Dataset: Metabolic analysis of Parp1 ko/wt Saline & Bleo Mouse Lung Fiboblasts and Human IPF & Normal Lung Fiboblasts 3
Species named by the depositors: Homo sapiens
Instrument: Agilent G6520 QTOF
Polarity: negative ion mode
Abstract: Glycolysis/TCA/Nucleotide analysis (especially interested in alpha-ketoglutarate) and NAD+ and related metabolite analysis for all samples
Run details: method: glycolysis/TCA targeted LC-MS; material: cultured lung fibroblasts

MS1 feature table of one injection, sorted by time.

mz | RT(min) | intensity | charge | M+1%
470.254 | 23.58 | 4.9e2 | - | -
314.904 | 23.61 | 8.8e2 | - | -
281.246 | 23.61 | 6.1e2 | - | -
489.273 | 23.61 | 5.4e2 | - | -
276.933 | 23.65 | 5.7e2 | - | -
160.839 | 23.65 | 5.6e2 | - | -
332.913 | 23.66 | 7.9e2 | - | -
208.074 | 23.66 | 7.8e2 | - | -
329.922 | 23.66 | 5.1e2 | - | -
755.982 | 23.68 | 9.1e2 | - | -
257.819 | 23.68 | 5.7e2 | - | -
223.017 | 23.70 | 6.1e2 | - | -
311.906 | 23.70 | 5.6e2 | - | -
276.930 | 23.73 | 5.2e2 | - | -
982.395 | 23.73 | 5.1e2 | - | -
116.970 | 23.75 | 7.6e2 | - | -
121.030 | 23.75 | 5.4e2 | - | -
171.138 | 23.76 | 6.3e2 | - | -
171.101 | 23.78 | 6.6e2 | - | -
1063.027 | 23.80 | 1.0e3 | - | -
256.236 | 23.80 | 9.3e2 | - | -
939.994 | 23.80 | 8.2e2 | - | -
305.022 | 23.80 | 8.1e2 | - | -
223.021 | 23.80 | 6.8e2 | - | -
1177.235 | 23.80 | 6.7e2 | - | -
263.047 | 23.80 | 6.7e2 | - | -
311.907 | 23.80 | 6.1e2 | - | -
728.995 | 23.80 | 6.0e2 | - | -
212.927 | 23.80 | 5.1e2 | - | -
272.881 | 23.83 | 5.9e2 | - | -
195.031 | 23.83 | 4.9e2 | - | -
209.069 | 23.86 | 5.9e2 | - | -
487.291 | 23.90 | 7.2e2 | - | -
219.845 | 23.90 | 5.2e2 | - | -
276.932 | 23.91 | 6.4e2 | - | -
115.075 | 23.93 | 6.4e2 | - | -
313.907 | 23.95 | 5.8e2 | - | -
299.005 | 23.96 | 6.5e2 | - | -
284.266 | 23.98 | 7.8e2 | - | -
173.076 | 23.98 | 6.3e2 | - | -
241.217 | 23.98 | 6.0e2 | - | -
487.286 | 24.00 | 7.4e2 | - | -
285.047 | 24.06 | 6.9e2 | - | -
227.201 | 24.08 | 7.0e2 | - | -
1177.243 | 24.11 | 5.0e2 | - | -
235.182 | 24.11 | 5.0e2 | - | -
156.945 | 24.13 | 1.0e3 | - | -
233.926 | 24.14 | 1.1e3 | - | -
263.052 | 24.14 | 9.4e2 | - | -
208.072 | 24.14 | 8.4e2 | - | -
196.903 | 24.14 | 5.1e2 | - | -
1005.969 | 24.18 | 8.6e2 | - | -
255.824 | 24.18 | 5.8e2 | - | -
272.883 | 24.19 | 8.1e2 | - | -
276.930 | 24.19 | 5.5e2 | - | -
208.070 | 24.21 | 7.1e2 | - | -
248.046 | 24.21 | 6.8e2 | - | -
129.091 | 24.21 | 5.4e2 | - | -
274.051 | 24.21 | 5.1e2 | - | -
195.032 | 24.23 | 6.4e2 | - | -
214.914 | 24.24 | 7.5e2 | - | -
332.911 | 24.28 | 8.3e2 | - | -
257.924 | 24.28 | 7.6e2 | - | -
256.234 | 24.29 | 9.7e2 | - | -
1007.998 | 24.29 | 6.5e2 | - | -
728.996 | 24.29 | 6.3e2 | - | -
305.018 | 24.29 | 5.9e2 | - | -
882.025 | 24.29 | 5.7e2 | - | -
331.920 | 24.29 | 5.1e2 | - | -
999.009 | 24.29 | 4.9e2 | - | -
311.910 | 24.29 | 4.8e2 | - | -
248.041 | 24.31 | 8.9e2 | - | -
257.816 | 24.31 | 5.5e2 | - | -
325.018 | 24.33 | 5.5e2 | - | -
212.931 | 24.34 | 4.8e2 | - | -
364.885 | 24.36 | 7.9e2 | - | -
195.032 | 24.38 | 5.4e2 | - | -
325.012 | 24.38 | 5.3e2 | - | -
211.931 | 24.39 | 5.7e2 | - | -
314.904 | 24.44 | 5.8e2 | - | -
272.881 | 24.46 | 7.1e2 | - | -
208.071 | 24.48 | 8.6e2 | - | -
195.810 | 24.49 | 5.5e2 | - | -
274.052 | 24.51 | 5.3e2 | - | -
256.236 | 24.53 | 9.6e2 | - | -
287.908 | 24.54 | 6.5e2 | - | -
136.889 | 24.54 | 6.4e2 | - | -
171.135 | 24.61 | 7.1e2 | - | -
332.917 | 24.61 | 6.8e2 | - | -
227.199 | 24.61 | 6.1e2 | - | -
121.032 | 24.61 | 5.7e2 | - | -
983.291 | 24.61 | 5.0e2 | - | -
197.042 | 24.61 | 4.9e2 | - | -
310.904 | 24.62 | 8.8e2 | - | -
332.913 | 24.62 | 8.2e2 | - | -
115.075 | 24.66 | 6.2e2 | - | -
195.033 | 24.66 | 5.3e2 | - | -
156.944 | 24.67 | 1.1e3 | - | -
982.407 | 24.67 | 6.9e2 | - | -
196.902 | 24.67 | 5.3e2 | - | -
248.042 | 24.69 | 8.3e2 | - | -
287.912 | 24.69 | 6.8e2 | - | -
325.018 | 24.71 | 6.8e2 | - | -
257.815 | 24.71 | 5.5e2 | - | -
709.939 | 24.72 | 5.5e2 | - | -
177.039 | 24.74 | 5.9e2 | - | -
287.910 | 24.79 | 5.8e2 | - | -
939.999 | 24.82 | 7.0e2 | - | -
171.104 | 24.84 | 6.5e2 | - | -
314.905 | 24.84 | 6.1e2 | - | -
156.944 | 24.86 | 1.1e3 | - | -
263.053 | 24.86 | 7.2e2 | - | -
1177.234 | 24.86 | 6.5e2 | - | -
171.134 | 24.86 | 6.4e2 | - | -
173.077 | 24.86 | 5.6e2 | - | -
728.993 | 24.86 | 4.9e2 | - | -
311.907 | 24.87 | 5.8e2 | - | -
257.923 | 24.89 | 5.8e2 | - | -
305.020 | 24.92 | 9.4e2 | - | -
1008.001 | 24.92 | 7.1e2 | - | -
693.971 | 24.92 | 6.8e2 | - | -
581.953 | 24.94 | 7.7e2 | - | -
882.025 | 24.94 | 6.2e2 | - | -
255.822 | 24.96 | 7.5e2 | - | -
257.820 | 24.96 | 7.5e2 | - | -
186.976 | 24.96 | 7.1e2 | - | -
285.045 | 24.96 | 5.4e2 | - | -
289.910 | 24.96 | 4.8e2 | - | -
116.970 | 24.97 | 8.2e2 | - | -
366.884 | 24.97 | 5.5e2 | - | -
171.139 | 24.99 | 5.7e2 | - | -
470.256 | 25.01 | 5.1e2 | - | -
263.056 | 25.02 | 7.3e2 | - | -
197.808 | 25.02 | 5.5e2 | - | -
274.053 | 25.04 | 4.8e2 | - | -
196.905 | 25.07 | 4.9e2 | - | -
866.002 | 25.09 | 5.7e2 | - | -
314.911 | 25.09 | 5.4e2 | - | -
882.014 | 25.09 | 4.9e2 | - | -
259.921 | 25.12 | 6.1e2 | - | -
255.824 | 25.14 | 6.1e2 | - | -
284.266 | 25.16 | 6.5e2 | - | -
325.016 | 25.16 | 5.8e2 | - | -
211.930 | 25.16 | 4.8e2 | - | -
276.932 | 25.17 | 6.8e2 | - | -
909.053 | 25.17 | 5.8e2 | - | -
256.234 | 25.19 | 8.6e2 | - | -
272.884 | 25.19 | 7.9e2 | - | -
235.180 | 25.19 | 6.2e2 | - | -
177.036 | 25.21 | 6.3e2 | - | -
257.820 | 25.21 | 6.1e2 | - | -
171.137 | 25.21 | 6.0e2 | - | -
156.943 | 25.22 | 1.0e3 | - | -
248.045 | 25.24 | 7.5e2 | - | -
212.929 | 25.24 | 6.1e2 | - | -
192.958 | 25.24 | 5.5e2 | - | -
332.914 | 25.25 | 6.3e2 | - | -
197.806 | 25.25 | 5.8e2 | - | -
253.019 | 25.27 | 5.1e2 | - | -
299.004 | 25.29 | 6.4e2 | - | -
285.047 | 25.29 | 6.3e2 | - | -
263.049 | 25.29 | 6.2e2 | - | -
219.843 | 25.29 | 4.9e2 | - | -
364.889 | 25.30 | 7.3e2 | - | -
882.023 | 25.30 | 6.2e2 | - | -
259.920 | 25.30 | 5.2e2 | - | -
305.018 | 25.30 | 5.1e2 | - | -
939.995 | 25.32 | 5.6e2 | - | -
129.091 | 25.32 | 5.0e2 | - | -
223.018 | 25.32 | 4.8e2 | - | -
728.992 | 25.34 | 5.7e2 | - | -
311.905 | 25.35 | 5.3e2 | - | -
248.970 | 25.37 | 1.1e3 | - | -
364.887 | 25.37 | 9.2e2 | - | -
257.924 | 25.37 | 6.9e2 | - | -
121.031 | 25.37 | 6.4e2 | - | -
263.054 | 25.40 | 7.0e2 | - | -
241.217 | 25.40 | 5.7e2 | - | -
332.911 | 25.42 | 7.4e2 | - | -
272.880 | 25.42 | 5.9e2 | - | -
197.806 | 25.42 | 5.0e2 | - | -
257.817 | 25.45 | 6.9e2 | - | -
1010.019 | 25.47 | 7.3e2 | - | -
314.906 | 25.47 | 6.2e2 | - | -
299.008 | 25.49 | 6.2e2 | - | -
209.063 | 25.49 | 5.6e2 | - | -
186.972 | 25.49 | 5.4e2 | - | -
470.252 | 25.49 | 4.9e2 | - | -
177.041 | 25.50 | 7.4e2 | - | -
143.105 | 25.52 | 6.7e2 | - | -
171.101 | 25.54 | 5.6e2 | - | -
285.046 | 25.54 | 5.5e2 | - | -
755.982 | 25.55 | 9.7e2 | - | -
208.070 | 25.57 | 1.0e3 | - | -
209.068 | 25.62 | 6.5e2 | - | -
487.281 | 25.64 | 7.4e2 | - | -
256.237 | 25.65 | 9.2e2 | - | -
325.014 | 25.65 | 7.3e2 | - | -
1177.228 | 25.65 | 4.9e2 | - | -
272.886 | 25.65 | 4.8e2 | - | -
